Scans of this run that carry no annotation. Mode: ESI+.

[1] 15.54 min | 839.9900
mz;relative abundance
118.0838;0.04
305.3426;0.06
406.7859;0.08
407.7768;0.08
417.1477;0.08
535.2606;0.09
551.9373;0.09
677.6517;0.08
788.4618;0.46
788.9658;0.38
789.4669;0.16
789.9669;0.12
796.4617;0.91
796.9619;1.00
797.4584;0.72
797.9608;0.14
839.9993;0.11

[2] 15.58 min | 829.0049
mz;relative abundance
168.9671;0.03
354.3359;0.04
385.7429;0.04
413.2027;0.04
621.8343;0.05
698.0395;0.06
735.4637;0.08
798.0063;0.08
798.4996;0.15
799.0176;0.05
807.0099;0.98
807.5120;1.00
808.0140;0.64
808.5086;0.28

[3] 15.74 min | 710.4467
mz;relative abundance
104.1308;0.04
360.9488;0.04
485.3429;0.05
555.7915;0.05
599.4866;0.05
710.4457;1.00

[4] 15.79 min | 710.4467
mz;relative abundance
127.0929;0.03
150.1564;0.04
151.8898;0.04
263.2030;0.05
568.3271;0.07
668.4604;0.05
710.4458;1.00

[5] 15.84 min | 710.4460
mz;relative abundance
145.1427;0.03
173.1315;0.03
211.1737;0.03
223.1672;0.03
544.0589;0.03
546.7578;0.03
634.0223;0.03
639.7570;0.03
703.4357;0.05
710.4459;1.00

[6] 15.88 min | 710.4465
mz;relative abundance
132.9218;0.03
163.1534;0.04
223.8079;0.03
352.2884;0.03
544.9877;0.03
622.3623;0.04
703.4370;0.04
704.4410;0.05
710.4451;1.00

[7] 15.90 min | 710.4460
mz;relative abundance
242.8014;0.04
520.4865;0.04
701.9441;0.06
702.5533;0.05
710.4457;1.00

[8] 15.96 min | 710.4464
mz;relative abundance
263.8802;0.05
327.3589;0.05
481.3147;0.06
568.8300;0.06
676.7556;0.06
703.4459;0.06
710.4457;1.00

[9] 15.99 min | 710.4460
mz;relative abundance
305.8804;0.03
315.0399;0.03
319.1299;0.03
400.6677;0.04
546.0741;0.03
569.3353;0.04
605.3740;0.06
621.3666;0.25
622.3702;0.16
648.4989;0.04
708.4396;0.15
710.4470;1.00

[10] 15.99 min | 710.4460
mz;relative abundance
100.0903;0.02
116.8558;0.03
129.9104;0.03
370.8474;0.03
378.3481;0.03
395.7920;0.03
433.1631;0.03
481.5760;0.03
482.0846;0.03
505.9677;0.03
547.3690;0.03
594.2998;0.03
622.3688;0.15
668.4734;0.04
703.4398;0.04
710.4445;1.00

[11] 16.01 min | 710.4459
mz;relative abundance
182.8732;0.04
278.7974;0.04
279.3409;0.04
284.3168;0.04
318.2234;0.04
331.1410;0.04
568.3273;0.05
622.3703;0.06
623.3796;0.15
710.4462;1.00

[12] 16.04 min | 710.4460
mz;relative abundance
196.8800;0.02
289.9956;0.03
599.3822;0.04
605.3734;0.04
606.3766;0.05
621.3678;0.22
622.3685;0.24
623.3699;0.10
708.4367;0.14
710.4453;1.00

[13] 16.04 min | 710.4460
mz;relative abundance
116.1366;0.03
280.9897;0.04
313.3371;0.03
331.8385;0.04
461.0215;0.03
548.3555;0.03
603.3661;0.04
606.3810;0.05
622.3723;0.20
623.3721;0.06
703.4272;0.04
710.4446;1.00

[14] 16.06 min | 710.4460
mz;relative abundance
110.9056;0.04
192.9924;0.04
198.1212;0.04
218.1093;0.04
364.3151;0.04
380.9477;0.05
431.0847;0.04
530.2764;0.06
622.3732;0.08
623.3757;0.06
668.4810;0.05
710.4436;1.00

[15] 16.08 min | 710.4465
mz;relative abundance
106.8719;0.03
173.8638;0.03
233.8075;0.04
235.0589;0.04
470.5108;0.04
502.6783;0.03
605.3679;0.07
606.3782;0.04
621.3702;0.45
622.3776;0.26
623.3721;0.05
627.2047;0.05
666.4492;0.04
704.4409;0.05
708.4365;0.22
710.4468;1.00

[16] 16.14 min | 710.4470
mz;relative abundance
115.0899;0.04
116.9855;0.03
357.1244;0.04
380.8817;0.04
606.3777;0.05
622.3684;0.28
623.3663;0.19
668.4826;0.04
704.4478;0.06
710.4460;1.00

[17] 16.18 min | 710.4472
mz;relative abundance
606.3741;0.09
621.3632;0.05
622.3730;0.25
623.3632;0.07
668.4769;0.07
703.4385;0.06
710.4438;1.00

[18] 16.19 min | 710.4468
mz;relative abundance
119.1037;0.05
127.0084;0.05
152.9239;0.05
199.1120;0.06
363.3526;0.07
605.3722;0.20
606.3722;0.12
621.3688;0.59
622.3725;0.62
623.3725;0.23
624.3696;0.06
634.4019;0.06
668.4825;0.21
703.4413;0.07
708.4322;0.44
710.4456;1.00

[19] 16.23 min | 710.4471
mz;relative abundance
148.9619;0.07
314.0863;0.12
402.9207;0.08
459.2680;0.08
528.6770;0.06
605.3768;0.14
606.3729;0.09
607.3759;0.09
621.3699;0.86
622.3725;0.59
623.3638;0.13
668.4778;0.23
708.4386;0.34
710.4447;1.00

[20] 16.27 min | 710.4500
mz;relative abundance
102.8656;0.05
109.9726;0.05
123.0806;0.06
281.1056;0.09
314.0867;0.08
479.2809;0.06
519.9533;0.06
524.1627;0.05
543.8663;0.06
605.3686;0.08
606.3773;0.18
621.3659;0.45
622.3739;0.39
623.3754;0.11
668.4847;0.09
708.4356;0.22
710.4445;1.00

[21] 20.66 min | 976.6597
mz;relative abundance
160.0038;1.00
160.0833;0.09
167.7992;0.10
182.0015;0.12
205.1228;0.09
272.2826;0.11
323.3884;0.13
401.3455;0.14
413.4967;0.13
420.2772;0.16
448.2260;0.15
521.1269;0.14
572.3739;0.60
673.0311;0.17
687.4973;0.15
896.1101;0.19

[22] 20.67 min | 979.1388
mz;relative abundance
150.0774;0.08
160.0037;1.00
259.2770;0.12
348.8899;0.12
469.8875;0.13
572.3738;0.74
573.3804;0.29
789.9355;0.19

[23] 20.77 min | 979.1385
mz;relative abundance
160.0037;1.00
162.0000;0.06
386.4031;0.06
427.4951;0.07
572.3757;0.54
573.3793;0.29
691.7942;0.07
865.1126;0.07

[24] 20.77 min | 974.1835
mz;relative abundance
138.0216;0.48
140.0693;0.05
550.3919;1.00
551.4011;0.29
665.7202;0.09
769.1404;0.10

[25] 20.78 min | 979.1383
mz;relative abundance
160.0036;1.00
283.8221;0.04
414.9589;0.05
572.3726;0.70
573.3804;0.36
574.3785;0.07

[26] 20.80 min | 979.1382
mz;relative abundance
145.9374;0.03
145.9499;0.03
160.0036;1.00
572.3738;1.00
573.3766;0.31
768.4180;0.05

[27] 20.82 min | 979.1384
mz;relative abundance
160.0035;1.00
206.0326;0.04
251.1487;0.05
343.9896;0.05
430.9133;0.07
572.3741;0.88
573.3804;0.37
574.3799;0.11

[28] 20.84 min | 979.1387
mz;relative abundance
160.0037;1.00
241.0558;0.03
321.7851;0.03
433.9096;0.04
550.0901;0.04
572.3732;0.81
573.3766;0.30
574.3774;0.06
616.4567;0.05
763.9004;0.05
871.9418;0.04

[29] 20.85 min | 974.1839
mz;relative abundance
138.0219;0.50
157.1488;0.02
181.8403;0.03
223.1675;0.04
237.0609;0.02
306.2347;0.03
351.2255;0.03
352.6538;0.03
406.1753;0.03
408.9696;0.03
535.5259;0.04
550.3920;1.00
551.3962;0.21
552.3964;0.07
774.9417;0.03

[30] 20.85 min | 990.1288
mz;relative abundance
181.8820;0.05
294.6978;0.07
294.7585;0.06
298.0516;0.06
594.3556;1.00
595.3568;0.28

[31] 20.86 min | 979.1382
mz;relative abundance
138.0215;0.06
160.0038;1.00
467.6697;0.04
493.1661;0.04
551.3916;0.06
572.3746;0.79
573.3754;0.41
574.3740;0.07
617.1874;0.05
624.5635;0.04
642.9151;0.05

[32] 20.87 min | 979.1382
mz;relative abundance
160.0038;1.00
161.0066;0.05
295.8834;0.04
511.9418;0.05
572.3745;1.00
573.3824;0.33
798.1760;0.06

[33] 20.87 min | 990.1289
mz;relative abundance
164.2155;0.05
495.4205;0.08
501.1331;0.06
533.2697;0.07
594.3562;1.00
595.3569;0.42
703.5485;0.07
760.7025;0.08

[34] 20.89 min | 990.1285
mz;relative abundance
171.0256;0.06
339.6523;0.07
594.3545;1.00
595.3604;0.54

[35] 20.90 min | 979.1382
mz;relative abundance
138.0219;0.07
160.0036;1.00
161.9997;0.04
182.0344;0.03
547.7715;0.03
550.3943;0.06
551.3936;0.07
572.3734;0.94
573.3784;0.38
574.3730;0.05
592.4201;0.04
618.4365;0.03

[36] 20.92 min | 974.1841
mz;relative abundance
138.0219;0.61
263.2018;0.04
373.8143;0.05
550.3926;1.00
551.3925;0.38
872.8240;0.07

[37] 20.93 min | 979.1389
mz;relative abundance
138.0218;0.04
160.0037;1.00
161.0068;0.04
217.9678;0.03
273.8187;0.03
544.4304;0.04
551.3948;0.05
572.3738;0.86
573.3766;0.34

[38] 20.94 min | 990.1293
mz;relative abundance
140.1043;0.03
461.0572;0.06
564.2687;0.06
594.3553;1.00
595.3524;0.40
760.3641;0.06
880.8190;0.06

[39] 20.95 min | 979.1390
mz;relative abundance
138.0212;0.05
142.1534;0.03
160.0037;1.00
162.0005;0.03
215.1631;0.05
264.2351;0.04
275.0513;0.03
475.1782;0.05
482.2844;0.04
572.3744;0.91
573.3762;0.38
574.3669;0.06
694.3801;0.05
710.9000;0.05

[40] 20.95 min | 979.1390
mz;relative abundance
160.0036;1.00
572.3738;0.72
573.3770;0.41
574.3784;0.10
781.2642;0.06

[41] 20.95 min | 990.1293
mz;relative abundance
549.7847;0.07
561.2070;0.08
578.6406;0.08
594.3556;1.00
595.3589;0.41
596.3528;0.14
689.0531;0.07
857.9893;0.09

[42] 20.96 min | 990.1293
mz;relative abundance
235.9732;0.05
250.1860;0.05
315.9700;0.06
572.3723;0.10
594.3553;1.00
595.3610;0.35
596.3573;0.10

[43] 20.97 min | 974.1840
mz;relative abundance
138.0217;0.61
166.9447;0.03
463.6662;0.04
550.3920;1.00
551.3945;0.37
569.4941;0.04
615.3881;0.05
765.9977;0.05
871.9935;0.07

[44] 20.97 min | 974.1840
mz;relative abundance
138.0218;0.51
180.8110;0.05
181.9746;0.04
269.7980;0.05
308.7024;0.05
550.3918;1.00
551.3944;0.36

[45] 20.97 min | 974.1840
mz;relative abundance
138.0217;0.72
221.7701;0.03
228.8448;0.03
237.7955;0.03
550.3917;1.00
551.3948;0.41
552.3963;0.08
618.5856;0.04

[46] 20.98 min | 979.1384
mz;relative abundance
138.0214;0.05
160.0037;1.00
220.9500;0.04
500.0165;0.05
518.1283;0.05
572.3736;0.83
573.3732;0.34
574.3746;0.08
685.6486;0.05
892.1908;0.06

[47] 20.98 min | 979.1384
mz;relative abundance
143.0950;0.04
160.0038;1.00
282.9130;0.05
381.0502;0.06
436.4851;0.06
453.1148;0.05
542.0075;0.07
572.3730;0.81
573.3770;0.35
657.5870;0.07
723.7020;0.07

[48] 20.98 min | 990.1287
mz;relative abundance
173.0210;0.05
182.0931;0.05
261.1212;0.05
394.1925;0.06
570.2690;0.06
594.3564;1.00
595.3563;0.32
596.3557;0.09

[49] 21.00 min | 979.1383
mz;relative abundance
160.0038;1.00
161.9989;0.04
263.0447;0.04
405.7197;0.05
444.5368;0.06
572.3743;0.77
573.3785;0.23
574.6055;0.07

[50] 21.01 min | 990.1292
mz;relative abundance
160.0034;0.06
202.1241;0.05
423.2408;0.09
500.8898;0.07
572.3774;0.09
594.3568;1.00
595.3600;0.36
687.3801;0.08

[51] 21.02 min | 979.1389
mz;relative abundance
138.0217;0.04
160.0036;1.00
212.0140;0.04
212.1217;0.04
322.7704;0.05
572.3738;0.78
573.3760;0.11

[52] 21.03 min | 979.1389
mz;relative abundance
160.0036;1.00
217.1238;0.07
296.3051;0.08
310.6739;0.09
381.7737;0.08
452.3002;0.08
572.3774;0.63
573.3802;0.40
707.8564;0.13
748.3892;0.11

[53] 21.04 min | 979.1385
mz;relative abundance
138.0220;0.13
160.0038;1.00
300.7840;0.06
439.0736;0.08
550.3890;0.15
572.3744;0.90
573.3769;0.38
923.2485;0.10

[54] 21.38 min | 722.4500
mz;relative abundance
108.9051;0.05
191.0490;0.12
212.1021;0.05
343.2198;0.09
392.1924;0.06
466.4655;0.05
503.2555;0.05
594.3535;0.07
596.5699;0.05
619.3895;0.23
620.3964;0.05
635.3873;1.00
636.3928;0.57
637.3816;0.09
648.4104;0.19
649.4149;0.11
722.4538;0.06

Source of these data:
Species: Theonella swinhoei
Mass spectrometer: Q Exactive
Preparation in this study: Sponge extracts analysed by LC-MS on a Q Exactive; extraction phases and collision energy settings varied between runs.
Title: Theonella swinhoei (white chemotype)
